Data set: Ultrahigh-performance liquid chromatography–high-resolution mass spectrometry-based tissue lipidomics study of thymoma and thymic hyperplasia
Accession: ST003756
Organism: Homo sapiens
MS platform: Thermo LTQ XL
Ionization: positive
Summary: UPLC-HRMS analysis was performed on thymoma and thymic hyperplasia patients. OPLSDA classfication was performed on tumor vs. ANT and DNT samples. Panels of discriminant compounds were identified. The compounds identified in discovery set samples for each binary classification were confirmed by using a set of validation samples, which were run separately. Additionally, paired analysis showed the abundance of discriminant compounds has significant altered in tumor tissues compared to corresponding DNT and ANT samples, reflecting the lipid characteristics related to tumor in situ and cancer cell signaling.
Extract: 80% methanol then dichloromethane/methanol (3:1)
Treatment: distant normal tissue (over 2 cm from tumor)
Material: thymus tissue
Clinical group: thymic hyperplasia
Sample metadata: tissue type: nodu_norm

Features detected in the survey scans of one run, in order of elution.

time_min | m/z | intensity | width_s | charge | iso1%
0.72 | 646.148 | 1.2e4 | 18 | - | -
0.72 | 268.227 | 9.9e3 | 5 | - | -
0.72 | 313.285 | 8.0e3 | 7 | - | -
0.72 | 253.179 | 5.6e3 | 5 | - | -
0.73 | 220.112 | 7.3e4 | 5 | - | -
0.73 | 278.247 | 3.8e4 | 6 | - | -
0.73 | 294.206 | 2.9e4 | 5 | - | -
0.73 | 707.236 | 2.9e4 | 9 | 1 | 51
0.73 | 694.470 | 1.3e4 | 4 | - | -
0.73 | 139.122 | 1.0e4 | 18 | - | -
0.73 | 324.274 | 8.5e3 | 5 | - | -
0.73 | 432.276 | 5.7e3 | 5 | - | -
0.73 | 186.148 | 5.7e3 | 5 | - | -
0.75 | 111.091 | 5.6e4 | 6 | - | -
0.75 | 294.242 | 3.8e4 | 5 | - | -
0.75 | 280.248 | 3.5e4 | 5 | - | -
0.75 | 186.043 | 2.8e4 | 14 | - | -
0.75 | 700.135 | 2.4e4 | 8 | 1 | 39
0.75 | 322.237 | 2.2e4 | 5 | - | -
0.75 | 196.817 | 2.0e4 | 6 | - | -
0.75 | 332.119 | 1.9e4 | 5 | - | -
0.75 | 339.300 | 1.8e4 | 5 | - | -
0.75 | 104.108 | 1.8e4 | 7 | - | -
0.75 | 606.419 | 1.7e4 | 4 | - | -
0.75 | 145.169 | 1.7e4 | 5 | - | -
0.75 | 131.162 | 1.5e4 | 5 | - | -
0.75 | 650.443 | 1.4e4 | 5 | - | -
0.75 | 913.440 | 1.3e4 | 4 | - | -
0.75 | 415.293 | 1.0e4 | 6 | - | -
0.75 | 706.206 | 1.0e4 | 13 | - | -
0.75 | 154.046 | 9.4e3 | 7 | - | -
0.75 | 796.538 | 8.9e3 | 4 | - | -
0.75 | 256.300 | 8.8e3 | 5 | - | -
0.75 | 342.300 | 8.3e3 | 5 | - | -
0.75 | 716.507 | 8.2e3 | 5 | - | -
0.75 | 840.566 | 8.1e3 | 4 | - | -
0.75 | 738.497 | 7.6e3 | 5 | - | -
0.75 | 336.229 | 5.8e3 | 5 | - | -
0.76 | 206.096 | 7.5e4 | 4 | 1 | 15
0.76 | 480.334 | 2.6e4 | 5 | 2 | 50
